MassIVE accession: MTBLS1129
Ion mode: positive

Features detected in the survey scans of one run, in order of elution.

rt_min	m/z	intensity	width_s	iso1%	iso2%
2.95	563.288	6.3e3	3	-	-
2.95	218.151	5.6e3	33	-	-
2.95	626.801	5.6e3	2	-	-
2.96	571.330	2.7e4	3	49	-
2.96	516.742	8.4e3	2	-	-
2.97	417.548	5.9e3	2	71	-
2.97	564.358	3.9e4	2	20	-
2.97	606.845	2.8e4	2	70	-
2.97	571.660	8.2e3	2	-	-
2.97	570.309	6.4e3	1	-	-
2.98	705.845	2.4e4	2	64	-
2.98	381.845	2.0e4	2	-	-
2.98	498.028	1.4e4	2	-	-
2.98	884.515	6.3e3	2	-	-
2.98	621.976	5.6e3	2	-	-
2.98	441.396	3.9e4	2	-	-
2.98	427.188	2.0e4	2	18	-
2.98	497.774	1.4e4	2	-	-
2.98	395.187	1.3e4	2	37	-
2.98	498.265	1.2e4	2	-	-
2.98	648.331	1.1e4	2	50	-
2.98	917.445	1.0e4	2	80	-
2.98	526.576	9.8e3	2	89	-
2.98	276.126	8.8e3	2	-	-
2.98	395.438	8.4e3	2	-	-
2.98	463.386	7.5e3	1	-	-
2.98	126.128	7.5e3	2	-	-
2.98	663.696	6.6e3	3	-	-
2.98	663.353	6.4e3	3	-	-
2.98	165.049	6.1e3	4	-	-
2.99	459.984	2.7e4	2	-	-
2.99	405.527	2.2e4	2	62	-
2.99	468.717	1.8e4	2	56	-
2.99	624.622	1.1e4	2	92	-
2.99	440.738	7.8e3	2	-	-
3.00	468.965	1.7e4	3	-	-
3.00	664.995	1.1e4	3	-	-
3.00	437.581	1.1e4	2	-	-
3.00	432.225	9.8e3	3	-	-
3.00	523.938	7.9e3	2	-	-
3.00	578.287	6.2e3	4	-	-
3.00	673.843	5.9e3	1	112	-
3.00	654.870	4.4e4	2	63	-
3.00	436.915	3.7e4	2	-	-
3.00	255.945	1.3e4	15	-	-
3.00	449.563	1.2e4	2	70	-
3.00	432.473	9.0e3	3	-	-
3.00	666.355	6.3e3	3	-	-
3.00	183.185	5.6e3	2	-	-
3.00	337.426	5.6e3	1	-	-
3.01	524.782	8.3e3	3	-	-
3.01	783.356	5.9e3	2	-	-
3.01	576.809	3.5e4	2	65	-
3.01	473.410	7.0e3	2	-	-
3.01	333.830	6.8e3	2	64	-
3.01	660.348	5.6e3	3	-	-
3.02	241.978	3.4e4	2	-	-
3.02	316.053	2.3e4	2	-	-
3.02	188.917	1.5e4	2	-	-
3.02	231.907	1.2e4	53	-	-
3.02	120.079	8.5e3	2	-	-
3.02	765.380	2.2e4	2	69	-
3.02	373.844	1.8e4	2	-	-
3.02	560.258	9.9e3	2	-	-
3.02	552.270	7.2e3	2	51	-
3.03	456.675	1.4e4	2	-	-
3.03	783.855	1.4e4	3	91	-
3.03	874.392	1.4e4	1	-	-
3.03	652.362	7.4e3	2	-	-
3.03	523.239	6.9e3	2	100	-
3.03	535.555	6.4e3	2	-	-
3.03	588.714	6.4e3	2	-	-
3.03	427.167	2.6e4	2	-	-
3.03	449.151	1.2e4	2	23	39
3.03	429.166	9.0e3	2	-	-
3.03	390.548	8.8e3	2	103	-
3.03	363.168	8.8e3	2	-	-
3.03	483.055	7.9e3	2	-	-
3.04	608.384	2.4e4	2	24	-
3.04	830.921	1.7e4	2	-	-
3.04	548.278	1.5e4	2	-	-
3.04	112.978	1.5e4	258	-	-
3.04	566.601	1.5e4	2	98	-
3.04	425.206	1.4e4	2	48	-
3.04	613.335	1.3e4	2	-	-
3.04	547.772	1.3e4	2	-	-
3.04	425.451	1.2e4	2	-	-
3.04	483.251	8.5e3	3	-	-
3.04	140.998	8.2e3	4	-	-
3.04	603.811	6.7e3	1	-	-
3.04	274.137	1.2e4	2	-	-
3.04	483.454	7.0e3	2	-	-
3.04	643.333	6.9e3	2	94	-
3.04	236.999	6.1e3	11	-	-
3.05	419.949	2.2e4	1	52	-
3.05	420.202	1.9e4	2	-	-
3.05	527.761	1.7e4	2	77	-
3.05	559.604	1.7e4	2	87	-
3.05	399.943	9.5e3	2	-	-
3.05	457.007	7.1e3	2	-	-
3.05	930.297	6.6e3	3	-	-
3.05	772.919	5.7e3	1	97	-
3.06	779.893	1.4e4	2	99	-
3.06	524.938	1.1e4	2	101	-
3.06	532.918	9.7e3	2	-	-
3.06	400.196	7.8e3	3	-	-
3.06	503.281	6.2e3	2	-	-
3.06	540.043	1.2e4	2	-	-
3.06	539.787	9.8e3	3	82	-
3.07	690.351	1.7e4	3	-	-
3.07	524.744	1.0e4	3	-	-
3.08	493.881	3.9e4	2	78	-
3.08	370.665	3.4e4	2	34	-
3.08	662.809	2.7e4	2	-	-
3.08	370.917	2.4e4	2	-	-
3.08	475.563	1.9e4	2	76	-
3.08	817.932	1.5e4	2	88	-
3.08	588.871	1.5e4	2	64	-
3.08	740.318	1.4e4	2	106	-
3.08	350.163	1.4e4	3	50	-
3.08	598.780	1.3e4	2	32	-
3.08	443.774	1.3e4	2	56	-
3.08	364.649	1.2e4	2	-	-
3.08	732.332	9.3e3	2	78	-
3.08	506.533	9.1e3	2	-	-
3.08	479.161	8.9e3	2	-	-
3.08	836.909	8.5e3	2	88	-
3.08	691.344	8.1e3	2	-	-
3.08	759.291	8.0e3	2	63	-
3.08	828.921	7.8e3	2	100	-
3.08	516.754	6.9e3	2	72	-
3.08	536.520	6.6e3	2	-	-
3.08	556.989	2.3e4	3	99	-
3.08	627.649	2.2e4	2	103	-
3.08	457.176	2.1e4	2	-	-
3.08	268.485	2.1e4	1	-	-
3.08	558.278	2.0e4	2	89	-
3.08	484.244	1.7e4	3	53	-
3.08	491.939	9.6e3	2	50	-
3.08	569.642	7.1e3	2	69	-
3.08	488.559	6.9e3	2	90	-
3.08	459.176	6.8e3	2	-	-
3.08	427.481	6.2e3	2	-	-
3.08	250.177	5.9e3	1	-	-
3.09	491.255	1.4e4	1	87	-
3.09	736.876	1.4e4	2	29	-
3.09	541.787	7.5e3	2	-	-
3.09	528.627	6.9e3	2	-	-
3.09	627.324	6.7e3	2	-	-
3.09	427.734	6.2e3	3	-	-
3.09	792.430	1.5e4	3	84	-
3.09	834.975	6.0e3	3	90	-
3.10	354.200	5.9e3	2	-	-
3.10	423.571	3.6e4	2	64	-
3.10	406.864	3.5e4	2	59	-
3.10	609.799	1.9e4	2	29	-
3.10	634.851	1.3e4	2	64	-
3.10	411.170	9.8e3	2	-	-
3.10	591.070	7.4e3	1	-	-
3.10	527.805	6.5e3	2	-	-
3.10	539.630	6.4e3	2	-	-
3.10	401.538	5.8e3	2	75	-
3.10	590.007	5.6e3	2	-	-
3.11	548.051	1.9e4	2	-	-
3.11	601.812	1.6e4	2	-	-
3.11	443.010	1.5e4	2	-	-
3.11	442.759	1.3e4	2	66	-
3.11	399.197	1.0e4	2	-	-
3.11	620.786	6.3e3	2	-	-
3.11	663.973	1.9e4	2	106	-
3.11	498.231	1.8e4	2	64	-
3.11	498.483	1.7e4	3	-	-
3.11	243.206	1.7e4	2	-	-
3.11	547.800	1.6e4	2	80	-
3.12	327.159	1.5e4	2	43	-
3.12	976.473	1.3e4	2	111	-
3.12	658.656	7.8e3	2	107	-
3.12	826.410	6.4e3	3	90	-
3.12	489.733	2.6e4	2	56	-
3.12	556.319	1.1e4	2	106	-
3.12	737.654	9.4e3	2	101	-
3.12	470.983	9.0e3	1	-	-
3.12	738.329	8.2e3	2	-	-
3.12	506.520	7.6e3	2	-	-
3.12	668.135	6.6e3	2	-	-
3.12	422.555	5.7e3	2	47	-
3.13	940.511	1.9e4	3	-	-
3.13	680.358	1.5e4	2	42	-
3.13	526.774	7.6e3	2	76	-
3.13	655.891	6.9e3	2	91	-
3.13	317.488	6.9e3	3	-	-
3.13	793.442	6.5e3	5	-	-
3.13	481.751	5.9e3	2	82	-
3.13	912.504	1.1e4	3	50	-
3.13	475.725	1.0e4	3	59	-
3.14	962.568	6.7e3	3	-	-
3.14	726.676	6.5e3	2	-	-
3.14	962.997	6.4e3	2	-	-
3.14	545.260	1.4e4	3	-	-
3.14	545.006	1.0e4	2	89	-
